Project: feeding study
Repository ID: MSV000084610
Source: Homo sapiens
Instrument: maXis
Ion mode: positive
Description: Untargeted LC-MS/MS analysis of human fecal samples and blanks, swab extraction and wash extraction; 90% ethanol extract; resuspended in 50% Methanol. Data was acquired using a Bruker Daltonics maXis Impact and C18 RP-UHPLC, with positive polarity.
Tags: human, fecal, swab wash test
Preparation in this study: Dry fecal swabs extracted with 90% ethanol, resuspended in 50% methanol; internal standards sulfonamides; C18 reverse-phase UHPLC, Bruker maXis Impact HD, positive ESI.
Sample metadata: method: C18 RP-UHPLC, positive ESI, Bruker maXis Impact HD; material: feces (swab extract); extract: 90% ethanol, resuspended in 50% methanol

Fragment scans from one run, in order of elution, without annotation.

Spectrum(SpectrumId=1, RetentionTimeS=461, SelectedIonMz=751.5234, mz_array=[751.5236], intensity_array=[100])

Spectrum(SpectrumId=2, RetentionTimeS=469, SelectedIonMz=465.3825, mz_array=[85.1008,89.0608,95.0856,97.0666,109.0650,121.1024,123.0819,133.0877,137.0983,163.0753,165.0920,166.0957,179.0673,223.0964,237.1142,277.1471,463.3105,463.3453], intensity_array=[4,12,6,5,4,4,11,8,5,5,100,11,6,7,5,6,6,5])

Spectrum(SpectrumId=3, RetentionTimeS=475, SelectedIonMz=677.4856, mz_array=[133.0858,137.0574,177.0910,181.0874,195.1005,197.0820,209.0811,211.0958,223.0969,267.1213,283.1179,295.1551,311.1511,329.1591,355.2861,385.1955,399.2017,677.4857], intensity_array=[2,2,2,2,2,2,2,2,2,1,1,3,2,3,2,1,2,100])

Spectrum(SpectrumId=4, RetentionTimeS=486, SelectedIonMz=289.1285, mz_array=[79.0544,85.0634,97.0661,101.0610,109.0668,109.1029,111.0453,111.0819,121.1034,123.0828,135.0817,153.0543,171.0336,233.0794,287.1101,289.1282], intensity_array=[4,5,13,5,5,6,5,5,12,12,7,6,5,8,7,100])

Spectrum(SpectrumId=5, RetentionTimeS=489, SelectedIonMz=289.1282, mz_array=[99.0437,101.0635,109.0653,109.1004,123.0809,131.0834,133.1036,135.0851,139.0062,147.0829,149.0995,155.1074,157.1006,287.1044,289.1268], intensity_array=[5,9,7,6,16,6,6,7,9,7,6,6,7,9,100])

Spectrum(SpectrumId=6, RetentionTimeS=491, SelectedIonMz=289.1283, mz_array=[81.0717,97.0645,109.0673,111.0470,112.0868,115.0768,121.1021,123.0803,123.1156,139.0064,139.0791,139.1137,171.0362,243.1377,287.1151,289.1266], intensity_array=[12,6,5,7,5,6,6,11,5,5,4,7,5,5,9,100])

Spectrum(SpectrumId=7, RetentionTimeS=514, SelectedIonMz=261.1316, mz_array=[95.0849,97.0646,105.0741,109.0657,115.0734,119.0870,121.1011,125.0616,136.0887,169.0149,175.0272,259.1216,261.1328], intensity_array=[6,7,6,6,7,6,5,6,5,5,5,16,100])

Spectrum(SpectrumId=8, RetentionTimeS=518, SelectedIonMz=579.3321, mz_array=[123.0440,180.9896,181.0840,193.0861,197.0769,209.0808,216.9900,219.0077,235.0020,237.1096,244.9875,262.9959,263.9999,267.1209,293.1316,319.0634,323.1516,577.4112], intensity_array=[20,64,15,13,10,15,13,15,36,13,17,100,15,14,12,14,14,14])

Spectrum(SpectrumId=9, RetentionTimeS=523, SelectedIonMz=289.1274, mz_array=[95.0868,97.0651,99.0446,107.0879,109.1020,121.1029,123.0810,123.1159,137.0953,160.0910,165.0909,169.0865,179.1063,183.0641,215.1431,243.1170,287.1130,289.1271], intensity_array=[7,14,5,7,5,5,16,9,10,7,6,5,5,5,5,5,7,100])

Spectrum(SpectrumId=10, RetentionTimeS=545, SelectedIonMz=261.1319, mz_array=[105.0716,135.0816,157.1002,259.1181,261.1319], intensity_array=[4,5,4,21,100])

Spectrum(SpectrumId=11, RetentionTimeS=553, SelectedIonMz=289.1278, mz_array=[83.0854,91.0547,95.0843,97.0654,105.0736,121.1018,123.0809,123.1179,125.0609,133.1051,135.0803,137.0997,147.1202,151.0783,163.1137,169.0886,243.1279,289.1270], intensity_array=[4,5,7,12,4,4,11,5,4,4,4,5,4,4,5,4,4,100])

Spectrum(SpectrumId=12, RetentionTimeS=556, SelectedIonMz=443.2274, mz_array=[121.1025,123.0422,123.0814,135.1167,137.0566,149.0973,177.0901,177.1656,181.0847,183.0628,197.0771,209.0806,223.0973,237.1103,255.1190,287.2377,295.1545,441.3741], intensity_array=[7,21,15,6,7,8,6,6,15,7,14,6,8,17,18,10,7,100])

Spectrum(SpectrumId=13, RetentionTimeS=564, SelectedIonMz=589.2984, mz_array=[123.0426,123.0829,137.0591,139.0747,181.0849,195.0997,197.0801,209.0803,211.0949,237.1102,255.1208,271.1151,301.1559,302.1604,311.1461,325.1638,329.1575,587.4662], intensity_array=[9,4,5,3,4,5,6,6,4,3,3,3,100,17,3,3,11,6])

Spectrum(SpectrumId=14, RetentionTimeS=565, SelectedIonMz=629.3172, mz_array=[123.0426,123.0814,137.0583,181.0845,183.0627,193.0844,195.0996,197.0803,209.0790,223.0944,237.1106,251.1268,255.1219,323.1473,325.1638,329.1595,341.1580,385.1853], intensity_array=[100,30,33,59,29,32,45,52,44,48,35,31,49,30,42,70,45,28])

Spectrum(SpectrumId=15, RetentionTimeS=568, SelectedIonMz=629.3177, mz_array=[123.0425,137.0577,181.0838,195.1017,197.0796,209.0811,223.0940,235.1334,237.1100,255.1220,267.1221,313.1639,323.1489,325.1641,327.1420,329.1593,341.1577,627.3394], intensity_array=[70,60,49,36,49,45,38,31,33,55,32,48,37,47,32,100,41,32])

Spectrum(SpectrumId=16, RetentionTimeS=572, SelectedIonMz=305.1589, mz_array=[79.0564,99.0444,109.0647,115.0784,121.1032,123.0808,145.1022,169.0844,191.0659,193.1236,207.1003,231.0832,247.0936,249.1088,249.1512,249.1862,303.1451,305.1591], intensity_array=[4,5,7,4,6,7,5,6,5,4,4,4,6,6,5,3,16,100])

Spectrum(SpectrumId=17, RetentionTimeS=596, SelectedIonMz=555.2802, mz_array=[123.0416,123.0811,181.0853,193.0841,195.1010,197.0793,209.0792,223.0954,237.1102,251.1274,255.1221,279.1225,295.1179,295.1542,309.1357,311.1486,551.6348,552.6381], intensity_array=[76,38,82,38,45,41,54,35,57,54,41,35,44,39,32,34,36,100])

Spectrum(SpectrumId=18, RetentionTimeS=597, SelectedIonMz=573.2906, mz_array=[123.0422,123.0804,137.0577,179.0696,181.0848,193.0859,195.1000,197.0797,209.0799,237.1095,251.1279,255.1221,267.1219,311.1482,313.1628,329.1591,571.3042,571.4712], intensity_array=[86,36,48,38,60,30,55,55,44,34,30,52,28,30,33,100,28,52])

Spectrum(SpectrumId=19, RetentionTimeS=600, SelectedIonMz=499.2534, mz_array=[123.0421,123.0816,137.0584,177.0895,179.0684,181.0850,195.1010,197.0784,209.0800,223.0956,235.1327,237.1100,253.1083,253.1426,255.1224,295.1508,497.2624,499.2567], intensity_array=[100,65,42,27,28,77,49,33,37,48,35,52,30,27,49,27,29,26])

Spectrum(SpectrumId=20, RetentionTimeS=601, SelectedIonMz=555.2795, mz_array=[97.0652,123.0428,137.0594,137.0973,179.0690,181.0848,195.1002,197.0793,209.0806,221.1154,235.1343,237.1123,251.1260,253.1072,255.1221,267.1214,295.1539,552.6384], intensity_array=[36,100,41,34,32,74,44,35,43,32,37,59,49,34,41,43,42,76])

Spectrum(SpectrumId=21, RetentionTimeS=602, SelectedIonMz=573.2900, mz_array=[97.0661,123.0421,137.0585,179.0678,179.1067,181.0838,193.0847,195.1009,197.0800,209.0801,211.0943,237.1120,255.1226,295.1534,311.1499,313.1644,329.1591,571.4726], intensity_array=[28,100,46,27,31,52,25,43,47,37,28,31,65,34,37,27,51,61])

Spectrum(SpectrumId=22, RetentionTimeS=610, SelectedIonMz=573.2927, mz_array=[123.0424,123.0808,137.0580,177.0881,181.0850,195.1005,197.0800,209.0791,223.0944,237.1104,251.1284,255.1225,267.1238,269.1393,281.1397,313.1655,329.1610,571.4744], intensity_array=[100,42,33,23,42,49,48,46,21,32,20,47,21,23,22,27,67,45])

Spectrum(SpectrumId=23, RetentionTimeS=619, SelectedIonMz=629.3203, mz_array=[97.0663,123.0426,123.0800,137.0588,181.0860,193.0838,195.0997,197.0799,209.0799,237.1099,255.1223,267.1230,311.1481,323.1513,329.1601,341.1609,369.1873,627.5341], intensity_array=[26,63,27,40,61,33,28,56,51,38,56,31,28,45,100,42,32,57])

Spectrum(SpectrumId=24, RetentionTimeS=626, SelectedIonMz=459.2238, mz_array=[97.0645,111.0810,121.0628,123.0434,123.0815,137.0585,137.0973,179.0713,181.0849,183.0630,193.0862,195.1002,197.0786,223.0975,237.1104,255.1235,269.1359,457.3524], intensity_array=[23,21,23,100,62,47,25,26,53,22,33,27,51,19,34,72,21,29])

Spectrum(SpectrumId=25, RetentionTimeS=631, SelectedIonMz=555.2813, mz_array=[123.0426,123.0811,137.0578,181.0846,193.0871,195.1009,197.0812,209.0787,223.0941,237.1108,251.1258,255.1226,265.1063,295.1186,295.1535,311.1489,552.6382,555.2791], intensity_array=[100,63,52,64,49,47,45,51,31,52,30,33,30,35,48,51,77,32])

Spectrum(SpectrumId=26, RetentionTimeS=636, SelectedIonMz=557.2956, mz_array=[123.0423,123.0813,124.0869,137.0587,181.0849,195.1004,197.0782,209.0794,223.0959,235.1322,237.1114,251.1275,255.1241,295.1514,311.1487,329.1581,555.2840,557.2931], intensity_array=[100,59,51,45,100,65,53,40,46,39,53,37,50,47,50,46,37,43])

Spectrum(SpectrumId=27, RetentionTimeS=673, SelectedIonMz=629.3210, mz_array=[115.0769,123.0417,123.0816,124.0880,137.0587,179.1059,181.0849,195.1012,197.0796,237.1119,255.1226,267.1224,295.1543,311.1498,323.1457,325.1652,329.1600,629.3174], intensity_array=[30,54,35,36,42,28,52,33,51,36,57,31,33,29,35,30,100,28])

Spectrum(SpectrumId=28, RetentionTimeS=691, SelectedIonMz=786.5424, mz_array=[117.0921,123.0442,123.0824,124.0883,125.0908,195.0999,197.0798,255.1247,369.1891,387.2043,495.2722,496.2743,551.3348,552.3386,607.3982,608.4037,663.4603,664.4641], intensity_array=[7,8,6,100,10,6,8,9,6,5,32,12,43,19,49,25,41,22])

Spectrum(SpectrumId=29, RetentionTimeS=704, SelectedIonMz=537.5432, mz_array=[97.0662,123.0435,123.0819,124.0884,281.2989,282.2831,283.2865,284.2895,299.3090,300.3137,537.5387], intensity_array=[2,3,3,4,16,100,22,3,19,4,3])

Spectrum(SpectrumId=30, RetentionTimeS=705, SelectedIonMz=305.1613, mz_array=[81.0735,95.0878,97.0671,107.0844,109.0670,121.1031,123.0841,135.0831,141.0949,149.0978,153.0955,161.0953,169.0882,191.0713,247.0938,249.1086,303.1444,305.1613], intensity_array=[1,3,1,3,4,2,4,2,2,2,1,2,3,2,3,2,12,100])

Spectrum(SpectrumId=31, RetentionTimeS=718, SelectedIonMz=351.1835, mz_array=[123.0456,123.0827,163.0768,179.0695,179.1040,181.0837,193.0877,221.1170,235.0974,235.1350,237.1155,277.1446,291.1208,291.1672,293.1406,295.1546,349.1888,351.1842], intensity_array=[14,11,11,11,8,10,9,11,48,9,9,8,9,11,47,10,100,41])

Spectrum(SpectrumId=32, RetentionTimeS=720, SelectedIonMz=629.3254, mz_array=[123.0435,181.0873,183.0667,195.1014,197.0820,209.0822,223.0974,237.1149,251.1280,255.1252,267.1243,311.1536,313.1655,323.1539,325.1705,329.1630,341.1632,627.3403], intensity_array=[76,46,35,35,49,45,30,32,28,45,29,31,32,33,33,100,38,32])

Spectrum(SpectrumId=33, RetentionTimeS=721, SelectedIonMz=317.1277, mz_array=[97.0660,119.0874,121.1029,123.0825,137.0961,151.1181,165.0995,193.1281,259.1165,315.1248,317.1262], intensity_array=[6,5,6,16,5,6,5,8,5,5,100])

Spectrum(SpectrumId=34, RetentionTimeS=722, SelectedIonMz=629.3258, mz_array=[123.0441,137.0606,181.0861,183.0663,193.0877,195.1031,197.0809,209.0821,223.0984,237.1142,255.1251,295.1566,311.1526,313.1678,325.1671,329.1636,330.1682,341.1650], intensity_array=[73,56,63,31,36,36,50,45,29,59,58,34,49,33,29,100,29,45])

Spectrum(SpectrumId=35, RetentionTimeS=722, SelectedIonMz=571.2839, mz_array=[123.0439,137.0610,179.0716,181.0871,183.0659,193.0868,195.1032,197.0820,209.0825,237.1165,255.1255,267.1259,269.1415,295.1236,295.1554,313.1696,329.1629,569.3139], intensity_array=[100,39,29,43,30,31,44,54,45,33,41,38,31,28,36,42,64,29])

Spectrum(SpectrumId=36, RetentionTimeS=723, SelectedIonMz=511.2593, mz_array=[123.0441,137.0592,181.0866,193.0863,195.1034,197.0851,209.0835,223.0983,235.1331,237.1152,251.1303,255.1252,267.1252,295.1568,508.3443,509.2741,509.3173,511.2607], intensity_array=[100,37,37,19,44,23,62,30,26,58,21,24,39,31,19,26,21,26])

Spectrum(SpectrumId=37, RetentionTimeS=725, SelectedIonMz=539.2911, mz_array=[123.0444,177.0920,181.0882,193.0873,195.1039,209.0830,223.0979,235.1352,237.1146,267.1240,281.1393,282.2848,283.1183,293.1450,295.1558,537.2743,537.3051,539.2917], intensity_array=[48,23,43,29,22,44,30,24,45,26,30,100,26,21,42,25,30,24])

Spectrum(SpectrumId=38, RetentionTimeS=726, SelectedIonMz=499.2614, mz_array=[121.0642,123.0440,137.0606,179.1072,181.0874,183.0666,193.0868,195.1038,197.0827,209.0822,223.0991,235.1351,237.1151,255.1242,267.1252,295.1578,497.2786,499.2611], intensity_array=[34,100,32,30,82,36,35,47,72,56,40,46,46,54,32,29,32,31])

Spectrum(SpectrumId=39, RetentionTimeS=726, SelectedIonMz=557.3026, mz_array=[123.0437,137.0603,177.0925,181.0866,183.0649,193.0869,195.1034,197.0820,209.0813,235.1355,237.1143,253.1086,255.1252,295.1572,311.1554,313.1703,325.1686,555.2887], intensity_array=[100,62,29,84,39,34,56,58,56,34,71,34,46,53,39,46,31,37])

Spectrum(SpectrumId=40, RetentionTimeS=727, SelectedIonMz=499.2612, mz_array=[123.0445,137.0606,179.0729,181.0871,193.0877,195.1037,197.0822,209.0822,221.1194,223.0999,235.1343,237.1149,251.1302,255.1253,267.1255,295.1564,311.1523,369.1942], intensity_array=[100,51,41,79,41,65,43,44,30,45,34,67,43,62,29,41,30,32])

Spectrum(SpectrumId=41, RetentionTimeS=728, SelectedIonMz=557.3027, mz_array=[123.0448,137.0591,181.0879,183.0678,193.0871,195.1024,197.0815,209.0817,223.1006,235.1359,237.1146,251.1304,253.1095,255.1256,295.1588,329.1634,555.2906,557.3060], intensity_array=[100,25,63,31,37,50,49,34,30,30,60,31,27,41,39,32,37,31])

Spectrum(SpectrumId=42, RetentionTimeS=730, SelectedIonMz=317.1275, mz_array=[113.0636,123.0846,151.0788,177.1304,181.0867,193.1189,259.1314,273.1315,317.1268], intensity_array=[6,5,4,4,4,4,11,5,100])

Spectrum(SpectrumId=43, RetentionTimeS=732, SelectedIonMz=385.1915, mz_array=[121.0663,123.0438,137.0620,138.0669,179.0730,181.0870,183.0668,195.1054,197.0828,209.0821,235.1333,237.1165,253.1075,255.1267,256.1300,295.1576,325.1664,385.1950], intensity_array=[19,57,12,16,27,44,59,28,23,16,13,28,12,100,12,14,12,12])

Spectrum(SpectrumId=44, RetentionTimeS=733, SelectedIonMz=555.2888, mz_array=[123.0443,163.0767,181.0884,193.0868,195.1035,197.0821,209.0836,223.1011,237.1146,251.1287,255.1259,267.1249,295.1599,311.1506,313.1694,325.1696,552.6481,553.3085], intensity_array=[100,33,51,49,77,37,44,36,68,31,47,39,46,30,29,37,47,38])

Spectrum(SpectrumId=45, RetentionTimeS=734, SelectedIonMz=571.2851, mz_array=[123.0450,137.0603,181.0874,195.1024,197.0831,209.0830,211.1003,237.1143,251.1286,253.1081,253.1454,255.1255,267.1252,295.1575,311.1505,325.1684,329.1643,569.3024], intensity_array=[100,47,60,44,84,56,30,59,31,33,30,38,33,31,46,36,67,43])

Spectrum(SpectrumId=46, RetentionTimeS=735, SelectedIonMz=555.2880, mz_array=[123.0449,137.0601,177.0936,181.0876,195.1031,197.0796,209.0821,223.0973,235.1364,237.1154,251.1323,255.1252,267.1262,295.1589,309.1735,311.1550,552.6470,553.2938], intensity_array=[100,38,36,84,60,37,33,41,45,48,35,43,34,32,35,39,83,40])

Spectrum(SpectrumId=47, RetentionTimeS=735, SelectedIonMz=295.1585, mz_array=[121.1051,123.0449,163.0756,179.0714,179.1081,180.0780,181.0849,193.0900,195.1027,196.1072,207.1048,221.1180,235.0972,235.1405,236.1006,237.1138,293.1428,295.1594], intensity_array=[6,34,6,100,9,7,9,6,17,6,7,14,10,10,6,99,32,29])

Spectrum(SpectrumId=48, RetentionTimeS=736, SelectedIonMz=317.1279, mz_array=[105.0744,123.0438,147.1223,181.0903,191.0761,203.1189,259.1289,261.1197,263.1610,315.1437,317.1291], intensity_array=[6,5,5,6,5,6,6,7,6,6,100])

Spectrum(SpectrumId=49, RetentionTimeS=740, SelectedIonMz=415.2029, mz_array=[123.0444,137.0608,179.1090,181.0885,183.0713,193.0891,197.0844,207.1044,209.0830,211.0917,223.0977,237.1126,251.0948,253.1129,255.1237,283.1211,413.3340,415.2064], intensity_array=[39,16,12,20,11,27,15,16,100,11,28,13,13,12,52,20,13,19])

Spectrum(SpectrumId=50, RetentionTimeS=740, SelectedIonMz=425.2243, mz_array=[121.0647,123.0441,177.0931,179.0723,179.1066,181.0884,183.0683,193.0881,195.1047,209.0839,221.1202,223.0982,237.1153,239.0955,295.1592,423.2055,423.2434,425.2247], intensity_array=[26,74,37,29,28,43,19,45,36,34,16,40,100,20,42,35,37,40])

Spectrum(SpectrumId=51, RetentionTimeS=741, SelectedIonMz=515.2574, mz_array=[123.0451,137.0616,179.1079,181.0881,183.0668,195.1050,197.0824,209.0826,211.0977,223.0975,237.1152,251.1300,255.1270,267.1268,269.1429,281.1422,297.1380,513.2714], intensity_array=[100,48,24,58,27,49,65,55,35,39,61,26,61,34,26,22,23,25])

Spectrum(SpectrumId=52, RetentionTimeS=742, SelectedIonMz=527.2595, mz_array=[121.0660,123.0449,137.0601,179.0718,181.0888,193.0901,195.1040,197.0844,209.0844,223.0983,235.1369,237.1188,255.1247,267.1279,279.1268,281.1431,283.1206,525.2780], intensity_array=[25,100,31,24,53,26,46,52,88,44,28,31,27,62,25,40,26,25])

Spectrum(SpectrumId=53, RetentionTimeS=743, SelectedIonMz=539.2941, mz_array=[123.0450,179.0729,179.1075,181.0873,193.0883,195.1032,209.0843,223.0988,235.1383,237.1156,251.1311,282.2860,293.1437,295.1239,295.1582,537.2788,537.3065,539.2906], intensity_array=[100,46,30,73,30,35,45,44,35,61,39,41,30,46,51,36,34,37])

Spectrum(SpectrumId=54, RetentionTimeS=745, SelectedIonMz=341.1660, mz_array=[123.0452,123.0813,137.0583,163.0766,165.0603,181.0879,183.0672,191.0703,197.0852,209.0824,210.0876,223.0986,251.1302,255.1249,281.1476,311.1165,339.1841,341.1656], intensity_array=[22,7,8,8,7,10,42,11,10,100,7,12,14,18,11,10,10,31])

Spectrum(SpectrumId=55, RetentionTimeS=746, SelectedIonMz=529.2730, mz_array=[123.0450,137.0601,181.0882,193.0883,195.1049,197.0817,209.0850,211.0963,223.0999,237.1156,251.1302,255.1276,267.1260,281.1428,283.1228,329.1680,527.2622,529.2702], intensity_array=[100,32,79,34,35,48,70,32,43,37,28,53,54,33,32,35,28,27])

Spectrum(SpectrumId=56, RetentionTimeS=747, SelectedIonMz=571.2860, mz_array=[123.0448,137.0604,179.0724,181.0887,195.1047,197.0830,209.0839,211.0982,223.0985,237.1166,251.1329,253.1110,255.1254,295.1588,311.1544,313.1696,325.1693,329.1645], intensity_array=[100,43,26,51,50,36,70,29,32,46,24,24,44,43,34,23,27,62])

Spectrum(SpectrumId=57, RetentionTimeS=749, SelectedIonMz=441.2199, mz_array=[121.0660,123.0451,137.0598,163.0766,179.0730,179.1103,181.0876,183.0658,193.0881,195.1039,197.0840,209.0818,223.0992,237.1146,251.1318,255.1259,267.1266,439.2398], intensity_array=[20,100,30,19,28,23,33,24,32,26,34,33,28,41,19,40,19,28])

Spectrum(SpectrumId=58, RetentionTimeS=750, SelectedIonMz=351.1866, mz_array=[123.0444,181.0905,193.0886,209.0845,221.1197,223.0986,233.1222,235.1010,235.1352,237.1158,263.1337,265.1456,291.1277,291.1599,293.1449,295.1576,349.1936,351.1886], intensity_array=[14,13,24,21,16,8,12,32,14,15,9,12,12,19,50,11,100,48])

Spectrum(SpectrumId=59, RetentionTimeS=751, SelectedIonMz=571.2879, mz_array=[123.0449,137.0608,181.0877,183.0676,195.1058,197.0834,209.0839,223.1002,237.1154,251.1312,255.1270,267.1284,283.1224,295.1601,311.1545,313.1701,329.1654,569.3022], intensity_array=[100,43,89,38,67,78,83,39,75,59,60,41,36,48,61,47,85,38])

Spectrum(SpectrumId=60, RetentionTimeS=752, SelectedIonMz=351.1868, mz_array=[123.0442,177.0941,179.0728,181.0880,193.0910,209.0861,223.1006,235.0978,235.1372,237.1165,265.1540,291.1264,291.1646,293.1430,293.1799,295.1587,349.1936,351.1885], intensity_array=[13,11,12,11,9,12,19,17,10,11,9,14,10,43,12,16,100,43])

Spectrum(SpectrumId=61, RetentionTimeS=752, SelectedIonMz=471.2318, mz_array=[123.0451,137.0599,163.0780,181.0883,193.0883,195.1053,197.0839,209.0852,223.0997,237.1147,253.1115,255.1285,265.1124,267.1266,281.1440,283.1226,469.2531,471.2328], intensity_array=[53,30,20,47,27,31,32,100,52,27,23,38,21,49,28,22,28,24])

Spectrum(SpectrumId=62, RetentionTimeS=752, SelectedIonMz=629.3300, mz_array=[123.0448,137.0609,181.0890,193.0875,195.1028,197.0833,209.0835,237.1145,253.1130,255.1279,267.1264,311.1541,313.1687,323.1537,325.1721,329.1656,330.1670,369.1975], intensity_array=[67,45,71,32,46,44,95,30,31,58,29,39,42,48,34,100,30,33])

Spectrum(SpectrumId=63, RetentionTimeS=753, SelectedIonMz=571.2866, mz_array=[123.0449,137.0608,181.0874,183.0680,193.0869,195.1045,197.0822,209.0838,223.0992,237.1131,251.1328,253.1117,255.1250,267.1288,295.1603,311.1550,313.1691,329.1648], intensity_array=[100,58,87,33,34,47,64,60,46,60,43,45,68,47,48,55,41,72])

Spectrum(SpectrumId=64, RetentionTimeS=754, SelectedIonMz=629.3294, mz_array=[123.0445,137.0614,181.0869,183.0668,195.1053,197.0838,209.0827,237.1161,251.1320,255.1285,295.1580,311.1542,313.1700,323.1541,325.1696,329.1654,341.1642,629.3329], intensity_array=[79,40,58,33,47,72,67,31,34,47,27,38,38,55,41,100,28,34])

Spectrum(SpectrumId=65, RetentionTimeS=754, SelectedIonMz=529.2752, mz_array=[123.0444,137.0628,179.0723,181.0869,195.1034,197.0825,209.0846,223.1018,237.1172,251.1334,255.1273,267.1290,269.1423,281.1436,283.1247,329.1641,527.2626,529.2776], intensity_array=[100,32,29,61,48,35,87,44,47,25,50,57,26,22,31,28,24,32])

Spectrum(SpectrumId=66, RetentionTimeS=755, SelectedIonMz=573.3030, mz_array=[123.0455,137.0597,181.0893,183.0676,195.1039,197.0855,209.0829,223.0998,237.1162,253.1128,255.1266,267.1275,269.1423,311.1570,313.1697,329.1659,571.3136,571.4818], intensity_array=[88,49,75,58,39,56,43,37,57,36,73,41,34,48,48,100,36,42])

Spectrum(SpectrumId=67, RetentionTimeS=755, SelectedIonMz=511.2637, mz_array=[123.0451,137.0614,179.0738,181.0882,193.0874,195.1037,197.0809,207.1052,209.0840,223.0981,237.1160,251.1324,265.1119,267.1262,295.1573,323.1531,509.2532,511.2606], intensity_array=[98,25,39,76,41,32,43,36,100,27,55,32,35,50,29,42,44,35])

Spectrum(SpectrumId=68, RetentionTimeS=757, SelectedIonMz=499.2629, mz_array=[123.0449,137.0600,177.0931,179.0750,179.1083,181.0874,195.1056,197.0829,209.0850,223.0987,235.1356,237.1151,251.1322,253.1107,255.1265,267.1262,497.2811,499.2637], intensity_array=[100,36,25,19,23,59,40,26,40,20,22,40,30,30,63,20,21,21])

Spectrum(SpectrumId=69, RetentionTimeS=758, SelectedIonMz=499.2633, mz_array=[123.0446,163.0751,181.0893,183.0665,193.0879,195.1068,197.0828,209.0842,223.1000,235.1349,237.1158,251.1312,253.1090,255.1270,267.1269,295.1559,497.2831,499.2625], intensity_array=[100,37,85,38,42,43,43,64,37,40,75,34,39,72,34,33,43,33])

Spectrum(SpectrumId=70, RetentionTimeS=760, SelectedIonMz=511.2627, mz_array=[123.0451,137.0612,179.0739,181.0888,193.0881,195.1026,197.0831,209.0845,221.1214,237.1157,249.1167,251.1327,267.1288,295.1597,309.1748,325.1711,509.2762,511.2638], intensity_array=[92,30,30,63,38,35,45,100,30,44,31,36,46,34,33,36,39,43])

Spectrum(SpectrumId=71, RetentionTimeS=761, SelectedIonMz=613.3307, mz_array=[123.0444,137.0610,181.0887,195.1047,197.0851,209.0833,223.0978,237.1149,251.1313,253.1475,255.1262,267.1292,295.1565,311.1535,313.1707,323.1557,329.1648,341.1662], intensity_array=[76,36,70,38,45,67,31,55,40,30,41,34,51,45,42,31,100,37])

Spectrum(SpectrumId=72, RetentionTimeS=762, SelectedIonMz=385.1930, mz_array=[121.0654,123.0442,125.0233,137.0603,138.0688,165.0569,179.0719,179.1105,181.0888,183.0676,195.1032,197.0834,223.0997,225.0793,237.1149,255.1258,383.1762,383.2096], intensity_array=[36,75,19,38,21,27,39,40,32,74,26,55,26,18,22,100,24,19])

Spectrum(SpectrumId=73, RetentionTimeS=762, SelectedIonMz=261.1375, mz_array=[123.0831,138.1056,205.0853,259.1226,261.1372], intensity_array=[2,2,2,16,100])

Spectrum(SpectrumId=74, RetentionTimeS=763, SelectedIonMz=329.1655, mz_array=[80.0257,97.0661,123.0447,125.0234,137.0617,138.0671,165.0555,179.0766,181.0882,183.0683,195.1053,197.0839,209.0847,225.0804,255.1267,327.1512,327.1875,329.1642], intensity_array=[7,11,71,15,38,9,15,7,23,61,19,56,8,16,100,11,19,39])
